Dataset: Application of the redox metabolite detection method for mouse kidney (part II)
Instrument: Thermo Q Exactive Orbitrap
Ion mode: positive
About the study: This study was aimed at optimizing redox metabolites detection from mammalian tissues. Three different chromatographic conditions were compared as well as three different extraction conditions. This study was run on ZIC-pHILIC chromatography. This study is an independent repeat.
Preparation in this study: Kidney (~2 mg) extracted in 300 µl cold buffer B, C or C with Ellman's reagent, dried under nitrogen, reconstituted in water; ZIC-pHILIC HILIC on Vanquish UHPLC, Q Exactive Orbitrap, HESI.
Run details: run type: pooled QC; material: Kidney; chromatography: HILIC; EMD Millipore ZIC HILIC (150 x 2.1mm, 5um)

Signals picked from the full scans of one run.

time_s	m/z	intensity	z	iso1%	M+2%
584	131.118	6.3e4	-	-	-
584	115.112	5.1e4	-	-	-
585	353.108	2.6e5	-	-	-
585	475.083	2.5e5	-	-	-
585	228.196	2.2e5	-	-	-
585	101.035	2.2e5	-	-	-
585	118.057	1.8e5	-	-	-
585	294.040	1.3e5	-	-	-
585	100.076	1.1e5	-	-	-
585	346.197	1.1e5	-	-	-
585	347.156	1.0e5	-	-	-
585	253.180	9.3e4	-	-	-
585	155.118	7.5e4	-	-	-
585	214.180	7.3e4	-	-	-
585	145.170	6.9e4	-	-	-
585	357.283	6.1e4	-	-	-
585	168.123	5.7e4	-	-	-
587	198.085	1.4e5	-	-	-
587	130.061	1.0e5	-	-	-
587	538.134	8.9e4	-	-	-
587	415.045	8.8e4	-	-	-
587	416.374	8.6e4	-	-	-
587	127.112	7.5e4	-	-	-
587	409.154	7.1e4	-	-	-
587	342.170	5.5e4	-	-	-
587	169.086	5.2e4	-	-	-
588	148.068	2.3e5	-	-	-
588	184.006	2.2e5	-	-	-
588	443.093	2.2e5	-	-	-
588	184.050	9.5e4	-	-	-
588	822.436	7.7e4	-	-	-
588	549.034	7.4e4	-	-	-
588	405.300	6.9e4	-	-	-
588	448.350	4.8e4	-	-	-
590	113.107	3.6e5	-	-	-
590	178.009	3.2e5	-	-	-
590	119.058	3.2e5	-	-	-
590	182.165	3.0e5	-	-	-
590	395.161	1.6e5	-	-	-
590	74.024	1.6e5	-	-	-
